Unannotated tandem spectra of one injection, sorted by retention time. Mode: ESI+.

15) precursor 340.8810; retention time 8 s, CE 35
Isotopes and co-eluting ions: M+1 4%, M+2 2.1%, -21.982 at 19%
mz	234.9183	128.9536
Int.	3	100

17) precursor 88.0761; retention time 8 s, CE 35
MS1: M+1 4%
mz	88.0762	82.9420	70.0658
Int.	100	1	22

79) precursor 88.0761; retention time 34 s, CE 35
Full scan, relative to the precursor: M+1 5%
mz	88.0761	71.0439	70.0657	63.0407
Int.	100	1	22	1

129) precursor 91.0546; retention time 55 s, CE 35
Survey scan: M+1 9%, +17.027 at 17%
mz	91.0547	88.8462	76.4110	65.0392	63.3640
Int.	100	3	3	10	4

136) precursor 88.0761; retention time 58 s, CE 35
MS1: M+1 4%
mz	88.0762	85.9509	70.0657
Int.	100	1	26

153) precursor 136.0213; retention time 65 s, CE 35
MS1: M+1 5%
mz	136.1120	136.0767	136.0616	136.0215
Int.	10	5	26	100

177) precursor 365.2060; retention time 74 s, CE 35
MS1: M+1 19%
mz	295.1660	193.1334	152.3551	108.8521	69.6481	62.7591	60.2127	57.2808
Int.	7	100	6	5	5	4	5	4

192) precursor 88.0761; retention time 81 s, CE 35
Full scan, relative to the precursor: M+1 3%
mz	88.0761	82.8805	72.9984	70.0658
Int.	100	1	2	21

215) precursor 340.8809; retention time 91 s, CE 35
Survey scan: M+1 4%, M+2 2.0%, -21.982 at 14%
mz	234.9177	128.9536
Int.	4	100

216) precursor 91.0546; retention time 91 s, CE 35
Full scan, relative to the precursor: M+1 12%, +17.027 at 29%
mz	91.0546	74.0123	65.0391	53.0768
Int.	100	3	10	2

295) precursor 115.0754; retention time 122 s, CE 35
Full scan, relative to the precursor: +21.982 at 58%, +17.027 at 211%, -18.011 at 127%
mz	108.8083	98.7047	88.0762	87.1427	83.3430	70.0658	57.3051	56.6047	55.4671	54.4833
Int.	11	12	24	11	11	100	9	8	9	9

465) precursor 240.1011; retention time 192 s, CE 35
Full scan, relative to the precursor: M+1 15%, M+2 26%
mz	240.1017	196.1103	194.1369	70.8834
Int.	100	1	1	1

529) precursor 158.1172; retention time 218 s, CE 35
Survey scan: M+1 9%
mz	158.1175	112.0758
Int.	100	1

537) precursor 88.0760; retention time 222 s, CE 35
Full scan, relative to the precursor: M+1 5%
mz	88.0761	70.0658	66.5388	62.8589	56.6697
Int.	100	29	2	2	2

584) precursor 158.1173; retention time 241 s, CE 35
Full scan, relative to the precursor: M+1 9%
mz	158.1447	158.1175	158.0902
Int.	1	100	1

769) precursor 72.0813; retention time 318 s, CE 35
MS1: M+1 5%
mz	72.0814	57.0580	56.0502
Int.	100	24	2

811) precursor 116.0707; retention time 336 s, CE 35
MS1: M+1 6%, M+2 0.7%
mz	116.0708	70.0657
Int.	30	100

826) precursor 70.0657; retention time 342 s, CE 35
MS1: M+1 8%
mz	70.0657	68.0502
Int.	100	2

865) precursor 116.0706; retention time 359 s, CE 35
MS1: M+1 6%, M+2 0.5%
mz	116.0708	70.0657
Int.	31	100

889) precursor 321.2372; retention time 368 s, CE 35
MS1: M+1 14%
mz	162.1123	160.1331	101.0602	60.0815
Int.	3	100	5	3

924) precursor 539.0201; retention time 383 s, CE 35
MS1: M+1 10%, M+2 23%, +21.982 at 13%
mz	163.9776
Int.	100

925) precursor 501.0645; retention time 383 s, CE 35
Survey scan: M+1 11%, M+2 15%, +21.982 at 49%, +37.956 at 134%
mz	251.0366	167.0484	126.0219
Int.	3	3	100

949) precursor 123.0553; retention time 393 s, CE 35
mz	123.0556	95.0859
Int.	100	17

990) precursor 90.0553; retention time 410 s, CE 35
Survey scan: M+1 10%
mz	90.0554	85.5039	80.4889	72.0814	69.4500	59.6689
Int.	65	5	5	100	5	4

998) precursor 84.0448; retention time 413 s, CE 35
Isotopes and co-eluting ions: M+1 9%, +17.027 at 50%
mz	84.0449	56.0502
Int.	100	13

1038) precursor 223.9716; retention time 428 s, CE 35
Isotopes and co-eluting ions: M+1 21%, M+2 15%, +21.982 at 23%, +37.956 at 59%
mz	223.9719	203.9681	113.5406	94.9928	82.7230
Int.	100	83	79	83	96

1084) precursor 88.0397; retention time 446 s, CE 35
mz	74.4197	72.0814	70.0659	66.9694	50.3412
Int.	3	100	6	3	2

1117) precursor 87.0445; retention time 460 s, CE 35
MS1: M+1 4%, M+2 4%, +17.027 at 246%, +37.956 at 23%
mz	87.0445	77.0821	72.0768	70.0375	69.0342
Int.	100	1	1	7	1

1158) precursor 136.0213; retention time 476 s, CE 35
mz	110.0605	96.0448	94.9301	69.0340
Int.	15	100	22	18

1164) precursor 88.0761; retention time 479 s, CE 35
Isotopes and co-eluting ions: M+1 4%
mz	84.5347	77.4175	72.0814	61.1257
Int.	4	4	100	3

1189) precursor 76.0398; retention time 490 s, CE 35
mz	70.6537	63.1423	55.2715
Int.	98	86	100

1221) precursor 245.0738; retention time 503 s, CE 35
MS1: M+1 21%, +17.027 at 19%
mz	245.0744	92.6365	91.2353
Int.	100	28	44

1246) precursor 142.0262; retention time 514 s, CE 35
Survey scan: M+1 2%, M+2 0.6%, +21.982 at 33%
mz	142.0267	95.0560	66.8384	57.4291	52.5019	52.3760
Int.	100	41	36	35	38	39

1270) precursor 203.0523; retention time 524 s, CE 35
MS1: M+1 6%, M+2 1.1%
mz	203.0525	109.2791	74.8826	57.7020	53.5474
Int.	100	15	11	13	13

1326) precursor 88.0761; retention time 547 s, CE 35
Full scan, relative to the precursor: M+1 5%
mz	88.0761	70.0658
Int.	100	25

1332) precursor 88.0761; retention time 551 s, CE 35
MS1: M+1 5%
mz	78.8711	72.0814	70.0656	63.2324	57.6409	51.4703
Int.	4	100	6	4	4	3

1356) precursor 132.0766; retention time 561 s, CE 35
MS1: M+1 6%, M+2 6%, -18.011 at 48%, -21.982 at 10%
mz	132.0766	90.0553	86.0969	86.0604
Int.	100	89	23	22

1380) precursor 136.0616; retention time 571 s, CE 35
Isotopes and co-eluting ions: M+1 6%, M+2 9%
mz	136.0617	91.0545
Int.	100	1

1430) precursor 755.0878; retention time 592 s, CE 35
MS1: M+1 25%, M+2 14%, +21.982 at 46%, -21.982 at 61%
mz	560.2915	506.0967	462.9306	459.9768	377.0540	366.2458	362.0464	300.0566	233.0029	195.0729
Int.	32	65	32	38	84	30	100	39	80	29

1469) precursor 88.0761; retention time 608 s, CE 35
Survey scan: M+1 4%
mz	88.0761	70.0657	65.9706	58.8952
Int.	100	23	1	1

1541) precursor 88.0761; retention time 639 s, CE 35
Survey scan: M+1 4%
mz	88.0762	70.0658
Int.	100	22

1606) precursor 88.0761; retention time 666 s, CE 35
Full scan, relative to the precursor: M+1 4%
mz	88.0761	70.0658
Int.	100	21

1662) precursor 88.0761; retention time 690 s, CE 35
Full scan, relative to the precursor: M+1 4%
mz	88.0761	72.9985	70.0657	65.9107
Int.	100	1	23	1

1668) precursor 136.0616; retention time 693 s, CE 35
mz	136.0617	111.8776
Int.	100	3

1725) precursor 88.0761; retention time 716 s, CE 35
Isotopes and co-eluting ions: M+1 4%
mz	88.0761	86.1208	70.0657	56.9279
Int.	100	1	24	1

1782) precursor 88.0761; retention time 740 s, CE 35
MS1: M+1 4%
mz	88.0761	77.0709	70.0657	65.9391	56.0299
Int.	100	1	27	1	1

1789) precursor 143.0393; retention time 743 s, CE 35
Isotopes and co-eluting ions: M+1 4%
mz	143.0393	120.0236	102.0132	97.0079	65.9838
Int.	72	100	8	15	5

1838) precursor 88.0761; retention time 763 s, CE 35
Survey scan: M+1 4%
mz	88.0762	77.4591	70.0658
Int.	100	1	28

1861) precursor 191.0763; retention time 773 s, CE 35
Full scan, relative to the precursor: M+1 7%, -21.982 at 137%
mz	191.0766	163.0578	130.0862	128.0705	84.0812
Int.	100	1	5	1	11

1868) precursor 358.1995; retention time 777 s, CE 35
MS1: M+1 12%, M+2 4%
mz	212.0949	90.0918
Int.	100	2

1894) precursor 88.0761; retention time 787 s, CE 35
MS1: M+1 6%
mz	88.0762	80.0358	70.0658	56.0549	50.9729
Int.	100	1	25	1	1

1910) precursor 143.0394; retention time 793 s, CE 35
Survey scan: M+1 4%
mz	143.0395	120.0237	114.1139	97.0081	89.0229
Int.	82	100	4	11	3

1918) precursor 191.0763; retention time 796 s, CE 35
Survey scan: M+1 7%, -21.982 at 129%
mz	191.0766	187.9886	184.2066	163.0583	84.0813
Int.	100	4	4	6	11

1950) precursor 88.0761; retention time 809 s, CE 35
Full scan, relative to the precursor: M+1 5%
mz	88.0762	70.0657
Int.	100	23

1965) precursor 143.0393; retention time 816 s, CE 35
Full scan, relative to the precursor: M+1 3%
mz	143.0396	120.0237	102.0134	97.0081	79.9166
Int.	76	100	10	16	3

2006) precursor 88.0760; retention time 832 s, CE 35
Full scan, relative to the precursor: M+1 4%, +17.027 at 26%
mz	88.0761	70.0657	67.0722
Int.	100	23	1

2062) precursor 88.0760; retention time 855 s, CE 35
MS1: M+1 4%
mz	88.0761	84.0447	70.0657
Int.	100	1	24

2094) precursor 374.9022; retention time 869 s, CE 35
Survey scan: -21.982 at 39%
mz	191.0992	185.8308	115.0955	51.0533
Int.	87	100	85	72

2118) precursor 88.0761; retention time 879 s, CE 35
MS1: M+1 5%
mz	88.0761	70.0657	63.9573
Int.	100	25	1

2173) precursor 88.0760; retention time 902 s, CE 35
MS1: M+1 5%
mz	88.0761	70.0657	57.0303
Int.	100	20	1

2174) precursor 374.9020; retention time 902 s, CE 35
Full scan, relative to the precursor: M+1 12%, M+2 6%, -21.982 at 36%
mz	245.3667	229.7667	176.5358	115.5089	91.2375	77.0267	71.0741
Int.	81	83	67	72	100	74	68

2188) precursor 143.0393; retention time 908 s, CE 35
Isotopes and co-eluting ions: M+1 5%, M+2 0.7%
mz	143.0394	120.0236	102.0128	97.0078	78.9976
Int.	84	100	7	16	3

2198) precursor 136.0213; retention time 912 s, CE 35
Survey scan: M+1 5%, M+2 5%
mz	136.0214	132.9013	100.0747	91.9149	91.0545
Int.	100	5	4	4	4

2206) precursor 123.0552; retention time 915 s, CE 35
mz	123.0555	81.0703	76.8533	61.8483	54.1483	50.8049
Int.	100	52	23	20	23	19

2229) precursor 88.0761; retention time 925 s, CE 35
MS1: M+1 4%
mz	88.0761	70.0657
Int.	100	25

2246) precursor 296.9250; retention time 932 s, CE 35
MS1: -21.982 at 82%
mz	278.9150	148.5684	146.7489	127.9178	91.2385	88.5415	67.1097	51.3147
Int.	100	11	11	11	13	13	11	9

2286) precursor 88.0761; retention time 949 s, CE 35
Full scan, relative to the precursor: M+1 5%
mz	88.0761	70.0657
Int.	100	27

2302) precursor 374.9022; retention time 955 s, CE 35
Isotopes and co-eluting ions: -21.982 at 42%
mz	299.3004	296.8521	174.4075	147.4902	132.8547	131.4207	103.3044	51.4906
Int.	78	78	100	76	71	72	66	52

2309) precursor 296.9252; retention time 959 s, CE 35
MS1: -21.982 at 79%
mz	296.9260	278.9153	96.9341	77.1025
Int.	28	100	15	14

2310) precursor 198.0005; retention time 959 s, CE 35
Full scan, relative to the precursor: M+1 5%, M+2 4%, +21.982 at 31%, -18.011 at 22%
mz	198.0006	174.9850	139.4423	130.2720	89.1332	87.2946	80.5458	80.5354	53.6430	52.0375
Int.	100	61	10	8	9	8	9	9	8	7

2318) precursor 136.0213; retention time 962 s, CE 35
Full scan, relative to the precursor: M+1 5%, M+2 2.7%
mz	136.0215	127.1590	91.0545
Int.	100	4	5

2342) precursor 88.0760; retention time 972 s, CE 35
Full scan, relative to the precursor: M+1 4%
mz	88.0761	73.9660	70.0657	62.8943
Int.	100	1	25	1

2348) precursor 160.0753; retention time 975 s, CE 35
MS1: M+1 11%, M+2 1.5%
mz	103.0391	102.0919	73.9117	64.9938	60.0814	57.9516
Int.	100	29	25	27	33	27

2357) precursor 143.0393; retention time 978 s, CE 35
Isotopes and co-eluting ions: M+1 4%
mz	143.0393	120.0236	102.0130	97.0079	78.9975
Int.	68	100	5	15	4

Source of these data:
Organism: Mus musculus
Instrument: Thermo Q Exactive Orbitrap
Genotype: wild type
Material: placenta
Method: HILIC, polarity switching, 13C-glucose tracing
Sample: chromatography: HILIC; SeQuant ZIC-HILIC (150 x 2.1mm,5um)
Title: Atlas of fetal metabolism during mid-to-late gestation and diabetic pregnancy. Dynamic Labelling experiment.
